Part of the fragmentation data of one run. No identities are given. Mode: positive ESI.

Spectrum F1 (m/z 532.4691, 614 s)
strong (>30%): 532.4634
medium (5-30%): 276.2304 131.0881
weak (<5%): 530.4401 497.3867 442.3450 316.7987 281.1730 280.2403 271.0144

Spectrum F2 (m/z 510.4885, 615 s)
strong (>30%): 254.2514
medium (5-30%): 282.2833 273.2535 272.2596 255.2502
weak (<5%): 510.4959 300.2867 286.2859 283.2829 113.1347

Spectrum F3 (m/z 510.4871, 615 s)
strong (>30%): 255.2520 254.2503
medium (5-30%): 508.4919 330.2857 283.2867 282.2836 273.2534 272.2619
weak (<5%): 466.9742 455.4521

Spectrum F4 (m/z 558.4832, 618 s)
strong (>30%): 556.4962 556.4345 555.4351 514.5564 513.2761 282.2239 229.0524 210.0131 167.9849 120.9532

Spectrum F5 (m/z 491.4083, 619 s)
strong (>30%): 491.4077
medium (5-30%): 489.4268 408.9505 361.7917 168.0023 147.1199
weak (<5%): 486.4581 355.1487 187.1252 182.1919

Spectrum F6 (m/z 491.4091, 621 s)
strong (>30%): 491.4091
medium (5-30%): 489.4402 489.3455 488.5025 429.4186 121.0995

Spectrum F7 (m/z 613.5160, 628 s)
strong (>30%): 613.5154 611.4214 385.3193 349.2903 337.2856 115.0834
medium (5-30%): 357.2870 236.2136 141.0735 133.1076

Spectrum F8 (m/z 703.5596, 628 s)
strong (>30%): 703.5571 137.0692
medium (5-30%): 701.5505 686.5315 589.4792 563.4955 429.3340 411.3236 393.3080 115.0890

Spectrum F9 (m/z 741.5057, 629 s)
strong (>30%): 741.5103
medium (5-30%): 739.5094 739.4802 738.8484 737.5314 120.9605
weak (<5%): 738.5855 697.4471 577.5204 164.0147

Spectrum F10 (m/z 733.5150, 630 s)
strong (>30%): 733.5160
medium (5-30%): 731.5886 730.5692 730.5214 729.5650 590.5220 241.0580 205.0384 177.1625 169.9965

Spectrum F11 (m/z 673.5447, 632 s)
strong (>30%): 673.5466
medium (5-30%): 671.4076 670.8173 670.6267 670.5541 559.4659 535.4782 389.2810 137.0739 115.0896

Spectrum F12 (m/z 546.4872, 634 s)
strong (>30%): 544.3464 435.0929 304.2646 282.2864 245.2392 231.1167 155.1423 127.0742
medium (5-30%): 526.0021 130.1649

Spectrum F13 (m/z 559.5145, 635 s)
strong (>30%): 559.5158 294.2837
medium (5-30%): 557.4346 517.4592 475.9445 475.1866 394.1965 149.1317 135.1118 126.8515

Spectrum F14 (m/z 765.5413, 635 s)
strong (>30%): 765.5364 763.5142 762.5900
medium (5-30%): 763.5760 733.4736 697.5006 606.4524 492.3446 448.3430 408.1877

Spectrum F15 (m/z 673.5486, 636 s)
strong (>30%): 673.5422 671.4171 670.5509 137.0706 115.0830
medium (5-30%): 671.5662 671.3530 670.3203 559.4791 391.2970

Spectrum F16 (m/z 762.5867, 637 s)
strong (>30%): 762.5961
medium (5-30%): 760.6010 725.5450 650.4581 504.4119 494.3249 364.2032 324.1298 272.1142 163.1547

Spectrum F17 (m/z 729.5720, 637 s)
strong (>30%): 729.5802 137.0693
medium (5-30%): 727.5607 727.5155 726.5766 725.5503 686.4464 685.4509 413.2909 167.9946

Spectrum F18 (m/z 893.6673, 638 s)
strong (>30%): 893.6610
medium (5-30%): 863.2365 814.5851 724.5449 670.9910
weak (<5%): 716.4960 714.5049 667.5231 172.1213 154.9590

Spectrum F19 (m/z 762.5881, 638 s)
strong (>30%): 760.7053 734.5167 733.4857 726.5400 725.5372 695.5164 651.4872 650.4886 650.4360 128.0309

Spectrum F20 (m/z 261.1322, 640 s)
strong (>30%): 261.1337
medium (5-30%): 219.1384 179.1080 154.0812 147.0903 96.0609
weak (<5%): 161.0923

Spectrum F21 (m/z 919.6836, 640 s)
strong (>30%): 917.6075 917.2056 916.6733 448.1451 423.2695 311.1113 307.2428 294.1811 187.1284 183.0571

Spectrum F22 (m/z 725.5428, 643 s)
strong (>30%): 725.5424 686.4306 429.2619 235.0963 137.0679
medium (5-30%): 722.4980 685.4052 197.0772 196.0918 137.1301

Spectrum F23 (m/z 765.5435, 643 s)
strong (>30%): 765.5391
medium (5-30%): 763.5904 762.5836 734.5043 733.5350 691.5020 651.4649 650.4711 650.4119 243.0557

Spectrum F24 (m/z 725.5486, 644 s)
strong (>30%): 725.5390 685.4417 197.0867
medium (5-30%): 563.4845 429.2791 429.2364 281.1566 236.1345 197.0692 120.9611

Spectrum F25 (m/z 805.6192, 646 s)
strong (>30%): 805.6177
medium (5-30%): 669.5475 405.3163 294.1974 257.0268 183.1055
weak (<5%): 774.4822 479.1752 465.2826 151.1432

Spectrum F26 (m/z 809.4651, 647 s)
strong (>30%): 806.6361 806.5921 805.6404
medium (5-30%): 807.6199 807.5855 807.5093 805.5244 330.1648 157.9417 101.1016

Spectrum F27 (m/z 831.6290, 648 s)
strong (>30%): 831.6211
medium (5-30%): 355.0782 285.0966 267.0876
weak (<5%): 773.5904 683.4482 557.2804 149.0411 121.1049 103.0765

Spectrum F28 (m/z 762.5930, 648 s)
strong (>30%): 762.5898 650.4615 362.2038
medium (5-30%): 760.5938 733.5183 651.4721 538.3377 492.3474 408.2082 380.1905

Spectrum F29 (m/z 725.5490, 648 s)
strong (>30%): 725.5427 164.0116
medium (5-30%): 685.4282 683.4630 615.4979 563.5016 429.3036 234.1069 177.0608 120.9538

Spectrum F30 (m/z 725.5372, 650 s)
strong (>30%): 725.5336
medium (5-30%): 723.5377 686.4199 685.4277 563.4752 513.3510 513.3043 217.0599 201.0141 164.0073

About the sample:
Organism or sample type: Trachymyrmex septentrionalis fungus garden (with Leucoagaricus fungus)
Mass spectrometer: maXis
Run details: health: healthy; latitude and longitude as deposited: 34.58 N, 78.45 W; method: UPLC C18 reversed phase, maXis Q-TOF, ESI positive; material: fungus garden; setting: North Carolina (colony collection site); extract: dichloromethane-methanol 2:1
Study: Fungus-growing T. septentrionalis Gardens Extracts LC-MS/MS
Accession: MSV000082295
